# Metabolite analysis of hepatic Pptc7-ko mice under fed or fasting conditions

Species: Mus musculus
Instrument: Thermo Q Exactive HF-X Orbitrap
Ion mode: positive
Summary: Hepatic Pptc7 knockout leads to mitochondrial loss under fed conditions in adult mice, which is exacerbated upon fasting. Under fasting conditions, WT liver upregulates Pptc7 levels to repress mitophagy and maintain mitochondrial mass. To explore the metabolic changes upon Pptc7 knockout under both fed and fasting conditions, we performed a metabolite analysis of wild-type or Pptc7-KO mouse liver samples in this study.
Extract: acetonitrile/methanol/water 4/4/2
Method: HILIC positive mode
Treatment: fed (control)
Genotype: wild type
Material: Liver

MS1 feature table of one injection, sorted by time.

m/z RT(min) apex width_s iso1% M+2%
425.0436 13.19 6.8e5 8 11 -
170.0573 13.23 3.2e5 6 - -
116.1071 13.30 3.6e5 265 - -
196.0730 13.39 7.2e5 6 7 -
249.0631 13.50 4.7e5 6 8 -
100.0873 13.54 3.7e6 135 - -
708.5104 13.60 3.4e5 135 - -
110.0715 13.61 1.5e6 116 - -
157.0799 13.61 5.9e5 108 - -
108.0558 13.62 3.5e5 133 - -
210.0886 13.68 6.0e5 13 - -
88.0761 13.77 3.5e6 389 - -
144.1017 13.90 6.4e5 6 7 -
233.1492 13.91 3.4e6 5 10 -
194.0574 13.91 1.6e6 7 6 -
130.0862 13.91 3.7e5 9 - -
345.0774 13.99 7.3e5 9 14 -
246.1556 14.16 4.1e5 6 11 -
266.1592 14.28 3.5e5 8 - -
102.0916 14.33 1.4e6 9 5 -
120.1019 14.33 7.2e5 10 6 -
284.0320 14.33 4.3e5 7 - -
222.0287 14.33 3.4e5 8 - -
318.2017 14.48 5.5e5 6 14 -
146.9801 14.55 5.6e5 402 - -
144.9819 14.65 1.3e6 402 - -
250.0930 14.65 6.0e5 17 10 -
298.0962 14.65 4.3e5 20 - -
203.1387 14.69 4.4e5 10 9 -
375.2230 14.85 5.5e5 7 17 -
218.1495 15.06 1.6e6 7 10 -
232.1399 15.12 5.7e5 6 9 -
484.2756 15.34 1.2e6 11 26 4
242.6414 15.34 9.0e5 11 26 -
357.1219 15.40 6.3e5 16 14 -
177.1230 15.54 3.8e5 34 - -
189.1342 16.24 9.1e5 15 - -
188.1389 16.35 3.0e5 11 9 -
96.0447 16.46 4.2e5 278 - -
309.1649 16.49 4.5e5 10 13 -
272.1712 16.64 3.3e5 10 13 -
175.1187 16.77 4.1e5 9 8 -
191.1386 17.13 3.0e6 9 9 -
129.1022 17.31 5.2e5 18 8 -
84.0813 17.32 3.6e6 10 6 -
90.0554 17.32 3.8e5 88 - -
102.0916 17.34 9.4e5 10 7 -
70.0657 17.35 1.1e6 11 5 -
99.0920 17.35 6.6e5 10 6 -
115.0867 17.36 1.6e6 11 6 -
118.1227 17.51 3.7e5 72 - -
164.0736 17.78 1.3e6 19 8 5
102.0552 17.78 7.6e5 26 - -
130.0861 18.07 6.7e5 14 7 -
139.0575 18.28 3.1e5 24 - -
120.0112 18.30 3.4e5 293 - -
139.0575 18.51 3.2e5 15 - -
118.1227 18.66 3.2e5 6 11 -
74.0606 18.69 6.3e5 234 - -
123.5942 18.69 4.3e5 8 - -
206.0771 18.70 3.9e5 262 11 -
247.1778 18.70 3.4e5 12 - -
139.0574 18.73 3.4e5 13 - -
139.0575 19.04 3.3e5 10 - -
139.0575 19.28 3.2e5 4 - -
357.2489 19.37 8.3e5 25 - -
144.1017 19.40 8.4e5 18 8 -
161.1282 19.41 1.7e6 11 8 -
179.1281 19.41 5.4e5 25 20 -
139.0575 19.59 3.4e5 19 - -
90.0554 19.68 5.0e5 149 - -
165.0506 19.75 1.8e6 286 - -
120.0476 19.88 2.4e6 426 - -
139.0575 19.88 3.4e5 13 - -
175.1438 20.06 4.7e5 21 - -
139.0575 20.06 3.3e5 8 - -
139.0574 20.21 3.3e5 9 - -
216.0350 20.31 4.1e5 318 - -
139.0575 20.32 3.5e5 12 14 -
430.8856 20.65 7.5e5 130 26 19
139.0574 20.65 3.3e5 11 - -
274.9311 20.71 9.9e5 63 - -
352.9083 20.71 9.0e5 87 20 14
508.8630 20.71 4.2e5 130 34 -
139.0574 20.71 3.1e5 11 - -
104.1073 20.76 1.5e6 32 7 -
118.0863 20.76 1.3e6 152 6 -
140.0679 20.76 8.1e5 25 6 -
136.0480 20.76 5.8e5 15 - -
156.0418 20.76 3.3e5 24 - -
202.9689 20.77 5.8e5 121 - -
284.9718 20.77 4.3e5 101 - -
90.0917 20.80 7.4e5 509 - -
126.0549 20.80 3.7e5 163 - -
149.0231 20.85 3.1e5 149 12 -
301.1404 20.87 6.2e5 114 20 -
310.2345 20.89 4.4e5 247 - -
298.1866 20.93 3.5e5 31 - -
173.0781 21.08 5.2e5 478 - -
128.9534 21.08 3.4e5 204 - -
72.0813 21.14 7.2e5 535 6 -
96.0447 21.15 5.7e5 236 - -
115.1231 21.15 3.8e5 514 - -
288.2890 21.17 1.8e6 15 20 2
302.3046 21.17 6.3e5 13 - -
316.3202 21.17 6.3e5 12 25 -
274.2734 21.19 1.4e6 22 - -
113.1075 21.19 4.4e5 574 - -
120.0808 21.22 4.7e5 16 13 -
128.9534 21.22 4.0e5 23 - -
332.3303 21.23 1.9e6 15 23 -
256.2992 21.23 6.8e5 11 18 -
244.2630 21.23 5.8e5 16 22 -
258.2786 21.23 5.2e5 14 - -
313.2840 21.23 3.3e5 14 19 -
230.2474 21.24 1.0e6 22 - -
104.9925 21.26 3.1e6 8 - -
96.0447 21.27 5.0e5 9 - -
607.3898 21.27 4.6e5 16 49 13
118.1227 21.27 4.0e5 256 8 -
116.1070 21.27 3.5e5 30 - -
680.4788 21.28 3.6e6 15 45 12
726.4606 21.28 1.1e6 14 51 12
701.4080 21.28 9.6e5 16 53 17
721.5054 21.29 1.8e6 15 54 14
124.0869 21.29 6.2e5 4 - -
750.5206 21.29 5.8e5 15 53 21
74.0606 21.31 4.8e5 5 - -
101.0712 21.31 3.0e5 160 - -
104.9925 21.36 2.9e6 5 - -
96.0447 21.36 4.5e5 99 - -
512.5030 21.41 4.8e5 21 - -
115.1231 21.44 3.2e5 29 - -
120.0808 21.46 5.2e5 78 - -
540.5342 21.51 4.1e5 22 - -
130.1589 21.69 8.1e5 61 - -
74.0606 21.88 6.0e5 33 - -
104.1072 21.98 2.8e6 10 6 -
186.9950 21.99 3.5e6 25 5 -
332.3303 21.99 2.1e6 16 25 5
140.0679 21.99 4.6e5 15 - -
758.5675 21.99 4.3e5 15 42 -
460.2683 22.00 1.4e6 21 32 -
393.2850 22.00 1.3e6 14 25 -
726.4606 22.00 1.2e6 66 50 -
607.3899 22.00 1.0e6 60 - -
351.0006 22.00 5.7e5 16 11 -
723.5099 22.00 3.5e5 16 - -
268.9978 22.01 2.8e6 19 7 -
708.5101 22.01 2.8e6 17 48 12
376.2586 22.01 2.7e6 15 25 -
284.9717 22.01 1.3e6 17 7 8
366.9746 22.01 3.2e5 16 - -
256.2993 22.02 7.3e5 16 - -
473.2638 22.02 3.2e5 16 33 -
608.3933 22.04 4.5e5 29 - -
279.0927 22.04 3.9e5 21 - -
124.0869 22.05 8.5e5 48 - -
202.9689 22.06 1.2e6 21 - -
139.1227 22.06 5.2e5 71 11 -
104.1072 22.07 2.8e6 60 - -
701.4080 22.11 2.8e6 53 49 17
453.1664 22.11 1.1e6 66 32 -
136.0480 22.13 8.6e5 70 - -
414.2143 22.13 5.7e5 65 - -
271.9723 22.13 4.5e5 20 - -
218.9428 22.13 4.1e5 18 - -
300.9457 22.13 3.4e5 16 - -
90.0553 22.18 6.0e5 57 - -
81.9883 22.19 5.6e5 53 - -
189.9695 22.19 4.9e5 62 - -
216.0661 22.19 4.8e5 29 - -
399.2441 22.20 4.5e5 66 - -
124.0869 22.24 1.0e6 8 - -
398.2405 22.25 1.9e6 59 - -
118.0863 22.25 1.0e6 67 - -
126.0219 22.25 9.9e5 39 - -
132.1017 22.25 3.6e5 55 - -
128.1069 22.28 3.8e5 47 - -
415.2103 22.29 3.1e6 62 - -
432.2372 22.29 1.0e6 61 29 -
119.0855 22.29 7.5e5 63 - -
115.0696 22.30 5.8e5 51 - -
137.0649 22.31 4.2e5 55 - -
288.2526 22.35 3.2e6 56 18 -
777.5135 22.35 4.8e5 49 - -
207.1236 22.35 4.4e5 57 - -
272.2577 22.35 3.8e5 58 - -
104.0709 22.35 3.4e5 57 - -
138.1275 22.36 3.1e6 59 - -
147.0761 22.36 6.3e5 52 - -
106.0458 22.41 1.1e6 19 - -
798.5063 22.44 7.9e5 46 - -
438.1959 22.44 4.6e5 68 22 -
776.5107 22.45 1.0e6 49 - -
111.0918 22.46 1.1e6 73 - -
143.0813 22.47 4.2e5 68 - -
687.4408 22.48 9.6e5 66 - -
416.2138 22.48 7.6e5 63 - -
139.1308 22.49 3.3e5 57 - -
125.0709 22.62 8.6e5 47 - -
116.0706 22.63 3.5e5 56 - -
122.0964 22.69 7.4e5 55 - -
194.0842 22.71 5.3e5 72 - -
212.0946 22.71 5.2e5 55 - -
750.5210 22.71 4.1e5 50 56 -
799.5098 22.71 4.1e5 47 - -
179.1175 22.71 3.2e5 54 - -
86.0968 22.73 1.3e6 65 8 -
106.0459 22.73 1.1e6 6 - -
230.1395 22.73 5.9e5 54 - -
158.0961 22.73 3.4e5 52 - -
482.4043 22.74 4.9e5 64 29 -
90.0917 22.77 7.3e5 57 - -
123.9407 22.85 2.5e6 53 - -
437.1925 22.85 1.8e6 68 - -
277.9213 22.85 1.6e6 14 - -
192.9440 22.85 1.5e6 36 - -
120.9662 22.85 1.3e6 65 - -
722.5076 22.85 1.2e6 66 - -
208.9179 22.85 1.2e6 56 - -
106.0459 22.85 1.1e6 13 - -
164.9670 22.85 6.0e5 53 - -
463.8501 22.85 5.4e5 14 - -
268.9977 22.85 5.2e5 13 - -
224.8917 22.85 4.8e5 53 - -
205.9434 22.85 4.6e5 54 - -
532.8538 22.85 3.4e5 13 - -
222.0545 22.85 3.4e5 25 - -
526.4303 22.86 4.5e5 62 - -
438.3779 22.92 4.3e5 66 - -
284.9717 22.92 3.1e5 14 - -
721.5052 22.94 2.4e6 46 - -
362.8986 22.94 1.2e6 14 - -
694.4943 22.94 5.7e5 46 49 -
125.1073 22.94 3.3e5 116 - -
570.4565 22.94 3.2e5 62 42 -
144.9819 22.95 3.6e6 47 5 43
139.9144 22.95 1.8e6 52 - -
293.8951 22.95 1.3e6 24 - -
199.9986 22.95 1.0e6 15 - -
181.0280 22.95 1.0e6 37 - -
378.8725 22.95 8.4e5 14 - -
136.9399 22.95 7.7e5 37 - -
165.0506 22.95 7.6e5 20 - -
190.0195 22.95 7.3e5 57 - -
233.9704 22.95 6.3e5 18 - -
270.2421 22.95 6.3e5 46 21 -
447.8761 22.95 5.6e5 14 - -
309.8690 22.95 4.8e5 53 - -
394.8466 22.95 4.0e5 53 - -
141.9125 22.95 3.4e5 53 - -
548.8279 22.95 3.1e5 14 - -
69.0453 22.96 7.0e5 54 - -
199.0008 22.96 3.7e5 20 - -
112.0870 23.01 2.4e6 3 - -
151.0975 23.01 2.1e6 2 - -
115.0867 23.01 1.4e6 3 - -
165.1131 23.01 1.2e6 43 - -
76.0398 23.01 1.0e6 3 - -
128.0817 23.01 5.7e5 3 - -
74.0606 23.02 2.4e6 4 3 -
112.0632 23.03 2.4e6 3 - -
109.0761 23.03 2.0e6 4 7 -
197.1029 23.03 1.4e6 6 9 -
200.0926 23.03 1.4e6 8 13 -
141.0655 23.03 9.9e5 6 - -
220.1187 23.03 9.2e5 9 - -
97.0525 23.03 7.9e5 5 - -
194.1158 23.03 7.1e5 6 - -
239.1132 23.03 4.8e5 8 - -
165.0894 23.03 3.2e5 9 - -
137.0819 23.04 3.5e6 10 7 -
71.0609 23.04 1.7e6 8 4 -
72.0449 23.04 1.0e6 10 - -
123.0553 23.04 3.5e6 9 8 -
96.0560 23.04 3.2e6 6 6 5
121.0634 23.04 3.1e6 12 7 -
105.0449 23.04 2.1e6 14 - -
80.0500 23.04 1.0e6 15 - -
154.0972 23.04 8.6e5 11 - -
159.0662 23.04 6.0e5 14 - -
166.0971 23.05 2.8e6 8 9 -
148.0865 23.05 2.8e6 10 - -
120.0556 23.05 2.0e6 4 - -
189.1130 23.05 1.4e6 11 11 -
152.0815 23.05 1.3e6 9 - -
243.1347 23.05 1.1e6 15 - -
175.0974 23.05 1.1e6 12 - -
160.0740 23.05 7.1e5 9 - -
178.0844 23.05 3.5e5 8 - -
153.0893 23.06 2.5e6 8 6 -
174.0896 23.06 1.9e6 12 9 -
109.0762 23.06 1.6e6 8 - -
262.1291 23.06 5.8e5 8 - -
268.1032 23.06 4.3e5 11 - -
177.1022 23.06 3.8e5 17 - -
139.0863 23.06 3.1e5 12 - -
93.0451 23.07 1.0e6 7 - -
129.0659 23.07 8.4e5 52 - -
82.0422 23.07 7.9e5 17 - -
124.0631 23.07 4.4e5 10 - -
84.0560 23.08 3.4e6 6 4 -
108.0683 23.08 2.8e6 12 10 -
108.0639 23.08 9.4e5 5 - -
144.0653 23.08 8.0e5 18 - -
79.0421 23.08 7.2e5 8 - -
102.0552 23.08 6.2e5 17 - -
191.0923 23.08 5.8e5 12 - -
145.0492 23.08 4.4e5 10 - -
126.0742 23.08 4.3e5 8 - -
106.0528 23.08 3.6e5 15 - -
112.0506 23.09 1.6e6 5 - -
279.1583 23.09 8.3e5 25 - -
98.0080 23.09 4.1e5 8 - -
100.0633 23.10 2.0e6 7 - -
84.0563 23.11 2.5e6 2 - -
203.1115 23.11 7.2e5 25 - -
196.1189 23.11 5.8e5 22 - -
126.0661 23.12 1.1e6 22 - -
114.0915 23.12 4.7e5 17 - -
97.0763 23.13 2.0e6 6 - -
138.1022 23.13 1.5e6 9 - -
111.0553 23.13 6.3e5 22 - -
183.0872 23.13 4.8e5 16 - -
82.0485 23.14 3.8e6 3 - -
112.0506 23.14 2.4e6 3 8 -
97.0637 23.14 2.3e6 23 - -
100.0633 23.14 2.1e6 2 - -
127.0388 23.14 3.6e5 21 - -
113.0345 23.16 3.7e5 21 - -
190.1083 23.17 1.3e6 21 - -
133.0632 23.17 1.2e6 17 - -
111.0666 23.17 8.9e5 10 - -
79.0421 23.17 6.2e5 14 - -
139.0498 23.17 3.6e5 11 - -
112.0632 23.18 3.9e6 9 - -
96.0685 23.19 2.4e6 6 - -
124.1765 23.20 3.1e6 6 6 -
123.9990 23.20 9.2e5 6 - -
81.0926 23.20 4.2e5 5 - -
113.0710 23.21 1.8e6 4 - -
99.0793 23.21 1.5e6 6 - -
108.0683 23.22 2.6e6 4 - -
100.0395 23.22 2.2e6 13 - -
109.0634 23.22 5.4e5 7 - -
69.0534 23.22 3.3e5 3 - -
168.0893 23.22 3.0e5 15 - -
147.0788 23.23 3.4e6 18 11 -
112.0507 23.23 3.3e6 11 - -
181.1079 23.23 9.9e5 22 - -
193.1080 23.23 4.6e5 25 - -
130.0496 23.24 1.6e6 57 - -
156.0764 23.24 2.5e6 16 6 -
165.0768 23.24 2.0e6 19 9 -
138.1022 23.24 1.7e6 10 - -
162.0896 23.24 8.7e5 29 - -
126.0869 23.24 4.5e5 8 - -
138.0658 23.25 1.7e6 28 - -
126.0935 23.25 1.4e6 10 - -
123.7488 23.25 1.1e6 7 - -
124.4272 23.25 1.0e6 6 - -
134.0710 23.27 2.2e6 38 - -
152.0452 23.27 1.1e6 16 - -
119.0604 23.27 3.7e5 6 - -
163.0738 23.27 3.4e5 15 - -
108.0683 23.28 2.4e6 10 - -
173.0818 23.28 5.3e5 4 - -
101.0348 23.28 5.0e5 15 - -
74.0605 23.29 1.0e6 10 - -
152.1054 23.29 7.6e5 14 - -
106.0402 23.29 7.5e5 4 - -
147.0661 23.29 5.5e5 6 - -
176.0928 23.29 4.2e5 14 - -
111.0917 23.29 3.6e5 7 - -
148.0741 23.29 3.6e5 11 - -
116.0709 23.30 3.8e5 16 - -
129.0911 23.30 3.3e5 10 - -
112.0633 23.33 3.0e6 6 - -
136.0502 23.33 4.3e5 26 - -
136.0757 23.33 3.8e5 19 - -
124.4260 23.34 1.3e6 8 - -
124.1782 23.34 6.0e5 6 - -
164.0945 23.34 3.0e5 4 - -
136.0821 23.35 2.3e6 45 - -
180.0957 23.35 1.6e6 30 - -
167.1118 23.35 8.5e5 14 - -
83.0499 23.35 6.3e5 9 - -
126.0422 23.35 3.4e5 25 - -
72.0687 23.37 1.8e6 7 - -
124.1594 23.37 6.6e5 3 - -
126.0935 23.39 1.2e6 3 - -
122.0476 23.40 9.2e5 11 - -
221.1026 23.40 8.2e5 4 - -
219.1347 23.40 5.3e5 18 - -
91.0546 23.40 5.0e5 24 - -
124.0136 23.41 3.3e5 6 - -
111.0917 23.41 3.1e5 8 - -
126.0936 23.41 1.3e6 8 - -
164.1180 23.41 3.3e5 21 - -
